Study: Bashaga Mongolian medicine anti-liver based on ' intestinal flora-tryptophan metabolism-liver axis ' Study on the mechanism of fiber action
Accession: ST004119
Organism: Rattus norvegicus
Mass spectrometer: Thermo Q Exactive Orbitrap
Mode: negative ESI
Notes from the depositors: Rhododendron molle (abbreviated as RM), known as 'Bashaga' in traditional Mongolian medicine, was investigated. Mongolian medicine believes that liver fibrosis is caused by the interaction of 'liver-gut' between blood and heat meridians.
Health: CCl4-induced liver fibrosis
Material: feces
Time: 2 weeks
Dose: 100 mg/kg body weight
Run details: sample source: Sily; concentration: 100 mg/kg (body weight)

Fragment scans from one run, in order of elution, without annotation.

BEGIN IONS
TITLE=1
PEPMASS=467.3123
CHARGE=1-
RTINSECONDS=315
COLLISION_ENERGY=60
57.0331 26
58.0282 100
60.8875 20
70.8910 20
96.9586 54
138.0643 25
357.7873 25
376.7773 24
462.7046 29
END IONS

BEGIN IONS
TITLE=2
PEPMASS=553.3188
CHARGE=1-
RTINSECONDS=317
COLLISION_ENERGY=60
61.9868 20
79.9559 100
89.9675 5
95.9506 21
96.9586 76
109.0933 6
295.2975 5
315.3280 5
358.9405 6
360.7103 6
END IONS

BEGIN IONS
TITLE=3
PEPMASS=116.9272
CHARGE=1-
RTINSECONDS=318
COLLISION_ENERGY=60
50.6858 3
57.4227 3
77.2660 3
99.9243 100
100.9242 4
116.9272 17
END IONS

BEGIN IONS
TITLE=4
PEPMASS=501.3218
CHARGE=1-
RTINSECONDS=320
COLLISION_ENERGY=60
61.9869 100
119.0914 16
165.9503 14
501.3227 74
END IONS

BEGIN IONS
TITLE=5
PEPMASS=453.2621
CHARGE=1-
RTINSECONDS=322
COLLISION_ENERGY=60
78.9575 100
96.9684 2
152.9946 2
END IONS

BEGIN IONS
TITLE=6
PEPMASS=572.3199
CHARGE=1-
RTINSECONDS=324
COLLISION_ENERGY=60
57.0523 4
61.9869 100
184.8772 4
242.8636 4
412.8516 4
END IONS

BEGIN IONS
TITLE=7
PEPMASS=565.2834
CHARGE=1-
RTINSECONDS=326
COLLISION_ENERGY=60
57.9497 6
79.9558 69
95.9508 13
96.9586 100
150.9758 7
162.8402 7
344.8568 7
446.0008 9
498.0169 8
END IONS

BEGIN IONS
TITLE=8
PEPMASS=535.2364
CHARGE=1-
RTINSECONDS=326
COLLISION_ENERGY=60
50.9684 11
61.9868 20
79.9557 100
95.9508 13
96.9585 60
382.9116 18
417.3984 16
END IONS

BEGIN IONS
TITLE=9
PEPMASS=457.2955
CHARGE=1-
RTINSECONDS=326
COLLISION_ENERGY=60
55.0173 56
61.9868 100
73.0281 78
96.9587 94
113.9743 57
140.1533 66
257.8014 59
277.8193 65
298.3495 64
396.1591 67
END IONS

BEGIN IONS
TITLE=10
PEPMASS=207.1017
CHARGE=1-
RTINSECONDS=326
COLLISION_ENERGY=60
52.8946 9
61.9869 100
81.0331 18
113.8892 10
149.0592 15
177.0552 20
END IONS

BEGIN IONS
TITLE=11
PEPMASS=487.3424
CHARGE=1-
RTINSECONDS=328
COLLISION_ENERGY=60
52.0720 19
57.0330 25
89.9662 25
96.9585 33
106.0300 27
160.8931 24
197.1096 27
207.1944 26
487.3405 100
END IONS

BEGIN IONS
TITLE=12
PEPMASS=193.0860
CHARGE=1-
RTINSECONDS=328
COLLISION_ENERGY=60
61.9869 64
93.9825 12
101.9234 69
107.9190 14
166.9509 14
177.0545 100
193.0860 24
END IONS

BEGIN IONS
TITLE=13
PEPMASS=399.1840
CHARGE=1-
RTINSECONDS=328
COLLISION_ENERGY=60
56.9254 4
79.9559 100
80.9634 11
95.9507 10
102.1119 4
102.8646 4
295.2047 5
299.3518 5
347.2365 5
399.1844 9
END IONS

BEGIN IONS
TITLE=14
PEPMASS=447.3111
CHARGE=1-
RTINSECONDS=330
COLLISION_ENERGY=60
113.0240 77
216.7727 90
240.0292 93
262.7744 100
271.7863 98
313.6882 96
END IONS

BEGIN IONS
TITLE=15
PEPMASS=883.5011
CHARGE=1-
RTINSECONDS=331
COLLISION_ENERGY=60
138.9286 87
169.9714 80
271.9202 100
315.0609 93
711.2981 96
858.3699 97
END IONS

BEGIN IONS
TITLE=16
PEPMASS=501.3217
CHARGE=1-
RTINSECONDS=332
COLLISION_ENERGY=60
61.9869 100
71.0488 13
82.9986 10
96.9587 15
209.9162 11
272.7978 12
334.1278 12
501.3215 26
END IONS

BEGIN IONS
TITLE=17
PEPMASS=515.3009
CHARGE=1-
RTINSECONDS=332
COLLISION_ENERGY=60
61.9868 18
78.9576 15
79.9554 18
96.9586 100
100.9130 13
158.0727 11
293.0441 13
331.7526 11
451.1359 12
462.7814 12
END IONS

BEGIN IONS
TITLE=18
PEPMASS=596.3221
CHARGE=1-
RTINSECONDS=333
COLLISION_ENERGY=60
61.9869 21
104.0490 19
120.0438 11
131.0362 32
132.0439 71
147.0313 14
159.0315 16
160.0394 100
162.0552 17
521.1625 10
END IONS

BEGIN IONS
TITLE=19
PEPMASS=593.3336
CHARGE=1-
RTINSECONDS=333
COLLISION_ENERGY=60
59.0124 46
61.9869 100
88.0213 59
152.0935 56
308.0160 64
367.9368 75
435.5346 60
521.1695 79
END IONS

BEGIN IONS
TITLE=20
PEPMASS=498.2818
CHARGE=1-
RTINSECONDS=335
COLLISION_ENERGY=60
61.9869 100
79.9558 3
96.9588 2
171.9412 2
225.9335 2
END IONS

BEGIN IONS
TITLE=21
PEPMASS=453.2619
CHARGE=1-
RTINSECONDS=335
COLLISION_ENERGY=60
75.8845 3
78.9576 100
79.9559 11
80.9637 5
103.0898 3
125.0238 3
148.8173 3
344.7958 3
END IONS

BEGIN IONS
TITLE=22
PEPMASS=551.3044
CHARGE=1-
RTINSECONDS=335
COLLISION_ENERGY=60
61.9869 26
79.9558 31
95.9510 18
96.9586 100
102.1424 5
160.8406 6
175.9388 5
291.7601 5
422.6924 6
END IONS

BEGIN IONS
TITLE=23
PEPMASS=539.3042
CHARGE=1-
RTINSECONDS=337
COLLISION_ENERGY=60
61.9868 9
79.9559 20
80.9637 3
83.0486 3
95.9508 3
96.9587 100
END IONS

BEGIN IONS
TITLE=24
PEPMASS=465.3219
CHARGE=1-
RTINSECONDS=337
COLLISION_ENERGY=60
51.5929 42
52.4370 39
60.1414 46
78.9574 44
92.3401 100
96.9583 54
100.5860 46
154.4711 55
276.6589 57
END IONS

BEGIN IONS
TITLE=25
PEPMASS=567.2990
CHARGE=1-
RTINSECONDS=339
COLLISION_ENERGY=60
61.9868 3
71.0485 3
79.9558 28
80.9636 6
95.9506 7
96.9586 100
475.2473 3
567.2966 3
END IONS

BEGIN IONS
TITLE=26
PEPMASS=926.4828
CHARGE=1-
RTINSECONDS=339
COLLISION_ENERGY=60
115.8812 60
180.8181 58
316.1066 60
508.4575 63
521.1559 100
722.1417 65
833.8142 74
END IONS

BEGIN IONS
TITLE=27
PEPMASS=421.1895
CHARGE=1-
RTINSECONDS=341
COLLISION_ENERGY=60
79.9557 10
80.9636 100
96.9586 9
100.9760 2
354.1101 2
END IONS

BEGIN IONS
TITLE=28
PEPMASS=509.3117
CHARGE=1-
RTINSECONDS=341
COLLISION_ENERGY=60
59.0123 16
61.9867 30
71.0390 17
79.9558 90
80.9636 31
96.9585 100
159.9240 16
229.1976 16
301.7300 18
318.6963 16
END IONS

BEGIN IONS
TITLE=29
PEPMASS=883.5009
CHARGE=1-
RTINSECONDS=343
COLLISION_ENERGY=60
74.9522 30
78.9581 22
103.9187 98
117.1347 23
242.7599 23
293.2618 29
368.2731 29
445.2040 100
END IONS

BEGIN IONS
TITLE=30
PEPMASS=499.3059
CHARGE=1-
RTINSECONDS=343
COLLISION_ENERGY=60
61.9869 100
79.9557 34
80.9637 12
96.9588 27
295.0497 9
END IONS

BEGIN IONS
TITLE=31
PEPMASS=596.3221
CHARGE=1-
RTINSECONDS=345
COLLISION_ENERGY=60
61.9868 25
69.0272 11
79.9557 19
118.0285 14
128.9789 12
132.0440 54
134.0966 13
160.0395 100
485.9017 13
498.8526 13
END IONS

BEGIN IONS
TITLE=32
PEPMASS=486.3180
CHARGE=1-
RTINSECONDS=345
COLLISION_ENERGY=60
61.9869 100
END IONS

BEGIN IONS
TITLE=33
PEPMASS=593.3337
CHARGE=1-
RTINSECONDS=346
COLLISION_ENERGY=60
59.0122 77
61.9867 100
79.9558 71
82.9697 62
95.0360 69
120.0806 72
142.8710 54
194.9712 62
195.1021 69
521.1743 68
END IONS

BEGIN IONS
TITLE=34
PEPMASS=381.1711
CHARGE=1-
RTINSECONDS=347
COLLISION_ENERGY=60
67.9693 3
79.9558 100
80.9637 22
84.0036 3
340.4044 3
END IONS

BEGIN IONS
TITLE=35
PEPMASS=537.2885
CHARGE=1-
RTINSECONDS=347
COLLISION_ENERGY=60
61.9868 6
79.9558 33
80.9637 6
95.9509 12
96.9586 100
391.2842 3
507.2399 5
537.2886 7
END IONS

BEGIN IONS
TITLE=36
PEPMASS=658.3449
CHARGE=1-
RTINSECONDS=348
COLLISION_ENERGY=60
61.9869 100
92.3405 4
END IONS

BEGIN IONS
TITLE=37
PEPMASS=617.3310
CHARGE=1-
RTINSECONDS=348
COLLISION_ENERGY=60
61.9868 100
81.9238 25
120.0806 27
132.0796 34
134.0965 29
180.7822 25
195.2390 25
370.1241 28
508.7610 27
538.3370 33
END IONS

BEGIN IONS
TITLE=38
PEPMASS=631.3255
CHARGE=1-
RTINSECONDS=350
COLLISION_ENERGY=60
61.9868 100
82.8763 22
134.0961 48
363.2722 25
550.5688 31
599.2692 30
END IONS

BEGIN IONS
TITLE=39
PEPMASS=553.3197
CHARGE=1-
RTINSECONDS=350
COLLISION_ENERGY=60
61.9867 18
79.9559 34
80.9637 6
87.0490 4
95.9504 7
96.9586 100
307.8286 4
337.6526 5
380.8438 5
553.3173 6
END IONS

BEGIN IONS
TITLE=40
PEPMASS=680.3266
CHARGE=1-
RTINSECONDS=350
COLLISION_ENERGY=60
61.9868 100
66.8904 6
82.0868 7
100.0504 6
107.8495 6
642.2827 8
END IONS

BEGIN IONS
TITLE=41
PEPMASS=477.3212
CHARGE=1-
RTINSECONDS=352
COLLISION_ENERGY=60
61.9869 100
64.9171 44
79.9558 89
150.0316 42
219.1957 48
290.0090 45
END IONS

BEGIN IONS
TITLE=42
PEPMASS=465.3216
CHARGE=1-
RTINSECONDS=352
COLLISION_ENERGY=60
53.0041 83
61.9866 75
65.9649 70
78.9574 100
79.9557 96
81.9342 70
92.9500 84
96.9587 96
232.9046 81
403.7203 86
END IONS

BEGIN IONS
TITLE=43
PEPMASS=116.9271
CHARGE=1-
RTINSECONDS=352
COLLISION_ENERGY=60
55.0162 2
99.9243 100
100.9245 5
116.9270 18
END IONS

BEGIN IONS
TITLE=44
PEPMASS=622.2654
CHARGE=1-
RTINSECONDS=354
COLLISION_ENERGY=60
63.0227 13
79.8751 15
79.9556 18
96.9586 100
390.9442 17
END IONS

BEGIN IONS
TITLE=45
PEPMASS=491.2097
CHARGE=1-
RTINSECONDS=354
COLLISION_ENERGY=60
61.4074 37
63.7259 38
64.9481 39
73.4154 43
92.3399 100
92.3457 83
149.3264 45
315.6901 51
END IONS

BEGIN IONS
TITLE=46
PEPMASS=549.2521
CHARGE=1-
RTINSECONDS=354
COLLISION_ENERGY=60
51.0472 11
61.9868 21
79.9558 100
95.9509 25
96.9587 32
181.9154 15
451.0117 16
521.5585 14
END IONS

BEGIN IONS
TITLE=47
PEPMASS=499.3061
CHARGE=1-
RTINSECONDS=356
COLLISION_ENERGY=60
79.9557 18
83.0485 19
147.0126 13
154.8595 13
174.9454 16
371.7374 14
377.2833 20
391.8119 13
436.2055 14
499.3074 100
END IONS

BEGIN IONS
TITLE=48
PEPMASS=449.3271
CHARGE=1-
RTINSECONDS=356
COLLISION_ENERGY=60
61.9866 65
74.0236 62
79.9557 100
162.9647 68
218.0270 70
226.8964 73
325.1650 72
442.8214 69
END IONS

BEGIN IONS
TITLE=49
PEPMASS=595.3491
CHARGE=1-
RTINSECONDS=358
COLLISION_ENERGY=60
51.9945 10
59.0122 61
94.0647 20
96.0807 12
108.0798 13
124.0751 21
134.0960 100
524.8982 11
541.4459 11
END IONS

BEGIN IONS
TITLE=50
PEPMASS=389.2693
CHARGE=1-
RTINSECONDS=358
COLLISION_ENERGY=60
77.8878 14
79.9558 69
111.8761 14
128.0003 14
253.8061 14
389.2666 100
END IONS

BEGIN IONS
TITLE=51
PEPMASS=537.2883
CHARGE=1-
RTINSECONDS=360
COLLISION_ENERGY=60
61.9867 12
79.9558 47
80.9634 5
91.9378 3
95.9506 17
96.9586 100
179.0023 3
345.3307 3
507.2440 4
537.2911 4
END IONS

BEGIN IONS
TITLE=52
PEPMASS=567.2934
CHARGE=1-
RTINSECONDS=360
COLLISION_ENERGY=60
61.9868 70
79.9558 19
87.1064 16
96.9585 100
101.9674 17
345.7015 22
372.1512 18
END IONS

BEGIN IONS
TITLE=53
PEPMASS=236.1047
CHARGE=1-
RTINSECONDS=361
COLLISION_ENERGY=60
126.8633 20
148.0516 100
162.1682 17
177.0905 39
210.1047 18
230.9550 21
END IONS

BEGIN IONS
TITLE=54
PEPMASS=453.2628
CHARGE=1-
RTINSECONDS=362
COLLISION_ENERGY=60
61.9869 32
78.9576 100
96.9687 3
346.2382 3
383.0139 4
402.1251 3
431.2565 4
END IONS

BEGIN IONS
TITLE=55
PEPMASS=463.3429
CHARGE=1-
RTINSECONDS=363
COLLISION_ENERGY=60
61.9868 100
73.0279 96
102.9219 70
103.8521 67
282.1140 70
END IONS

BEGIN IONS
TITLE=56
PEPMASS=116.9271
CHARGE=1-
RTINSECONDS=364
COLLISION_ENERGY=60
99.9243 100
100.9244 10
116.9273 12
END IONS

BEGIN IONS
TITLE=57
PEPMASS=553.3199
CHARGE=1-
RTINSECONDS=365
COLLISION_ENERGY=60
61.9868 51
74.0302 13
79.9557 60
95.9508 74
96.9588 100
181.7921 15
185.9024 13
236.0183 15
END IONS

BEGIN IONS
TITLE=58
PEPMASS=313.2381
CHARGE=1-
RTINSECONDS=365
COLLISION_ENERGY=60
50.9753 79
103.0037 99
137.1062 91
313.2418 100
END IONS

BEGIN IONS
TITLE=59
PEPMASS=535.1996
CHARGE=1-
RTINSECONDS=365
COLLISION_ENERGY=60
61.9867 100
76.9930 15
91.9000 14
320.3977 15
349.7729 15
381.7983 17
424.1346 20
482.9374 18
END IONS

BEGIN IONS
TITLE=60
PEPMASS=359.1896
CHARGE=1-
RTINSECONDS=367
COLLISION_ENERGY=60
79.9558 100
92.3428 10
95.7132 2
END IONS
